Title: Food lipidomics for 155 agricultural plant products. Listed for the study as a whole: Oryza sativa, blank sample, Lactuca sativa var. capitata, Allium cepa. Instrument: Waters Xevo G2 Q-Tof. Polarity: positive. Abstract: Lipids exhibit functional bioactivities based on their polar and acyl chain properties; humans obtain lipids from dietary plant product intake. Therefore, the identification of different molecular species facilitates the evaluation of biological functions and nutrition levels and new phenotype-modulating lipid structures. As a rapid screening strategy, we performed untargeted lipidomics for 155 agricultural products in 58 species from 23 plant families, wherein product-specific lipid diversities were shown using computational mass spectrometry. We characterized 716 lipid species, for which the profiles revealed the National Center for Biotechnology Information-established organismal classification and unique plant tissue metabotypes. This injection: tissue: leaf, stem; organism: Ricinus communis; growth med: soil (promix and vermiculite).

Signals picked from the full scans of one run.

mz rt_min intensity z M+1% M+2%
199.172 13.80 3.1e2 - - -
182.989 13.81 2.9e2 - - -
165.063 13.81 2.8e2 - - -
182.978 13.82 3.7e2 - - -
391.291 13.82 3.0e2 - - -
149.934 13.83 9.7e2 - - -
149.016 13.83 2.9e2 - - -
147.930 13.83 7.9e2 - - -
171.151 13.83 6.3e2 - - -
111.092 13.83 3.5e2 - - -
129.105 13.85 5.7e2 - - -
188.959 13.86 1.2e3 - - -
197.004 13.86 6.3e2 - - -
103.957 13.86 4.1e2 - - -
155.977 13.86 3.6e2 - - -
170.129 13.87 6.5e2 - - -
147.924 13.88 6.2e2 - - -
171.148 13.89 8.1e2 - - -
125.107 13.91 5.4e2 - - -
197.002 13.91 4.7e2 - - -
147.930 13.92 9.1e2 - - -
146.981 13.93 1.1e3 - - -
190.958 13.93 8.7e2 - - -
147.934 13.95 7.9e2 - - -
196.998 13.95 4.0e2 - - -
165.067 13.97 6.0e2 - - -
251.186 13.97 3.2e2 - - -
129.102 13.99 6.1e2 - - -
146.980 13.99 6.0e2 - - -
170.130 13.99 4.6e2 - - -
139.121 14.00 3.1e2 - - -
165.063 14.01 2.9e2 - - -
144.982 14.01 1.3e3 - - -
197.000 14.03 6.1e2 - - -
190.966 14.03 4.4e2 - - -
170.126 14.05 7.0e2 - - -
170.131 14.06 5.7e2 - - -
188.958 14.08 8.5e2 - - -
169.133 14.09 4.3e2 - - -
190.958 14.10 9.9e2 - - -
129.101 14.12 4.3e2 - - -
155.973 14.12 3.2e2 - - -
171.149 14.13 8.8e2 - - -
144.983 14.14 1.1e3 - - -
165.067 14.14 3.4e2 - - -
155.112 14.14 3.3e2 - - -
182.984 14.15 3.4e2 - - -
165.069 14.19 4.1e2 - - -
170.129 14.19 7.5e2 - - -
147.930 14.20 9.2e2 - - -
182.983 14.21 4.7e2 - - -
169.135 14.22 3.0e2 - - -
144.982 14.23 9.3e2 - - -
182.983 14.25 5.3e2 - - -
197.000 14.25 7.6e2 - - -
151.094 14.26 4.8e2 - - -
171.151 14.27 6.0e2 - - -
182.983 14.27 5.5e2 - - -
149.024 14.27 5.3e2 - - -
391.282 14.28 4.1e2 - - -
146.983 14.28 5.5e2 - - -
103.955 14.29 3.2e2 - - -
147.926 14.29 1.1e3 - - -
188.958 14.30 1.3e3 - - -
165.066 14.30 5.2e2 - - -
169.131 14.30 3.6e2 - - -
197.003 14.31 5.2e2 - - -
190.958 14.31 7.7e2 - - -
128.107 14.32 4.6e2 - - -
149.931 14.33 1.1e3 - - -
171.148 14.34 1.1e3 - - -
170.126 14.34 9.1e2 - - -
155.974 14.34 3.2e2 - - -
171.153 14.35 5.6e2 - - -
149.024 14.37 7.0e2 - - -
146.975 14.37 6.7e2 - - -
171.146 14.37 5.8e2 - - -
301.213 14.38 4.7e2 - - -
170.127 14.39 8.0e2 - - -
188.956 14.40 1.1e3 - - -
196.995 14.43 5.7e2 - - -
118.085 14.44 3.0e2 - - -
111.093 14.44 2.8e2 - - -
146.979 14.44 5.7e2 - - -
165.069 14.45 3.3e2 - - -
170.131 14.47 4.5e2 - - -
124.088 14.49 3.1e2 - - -
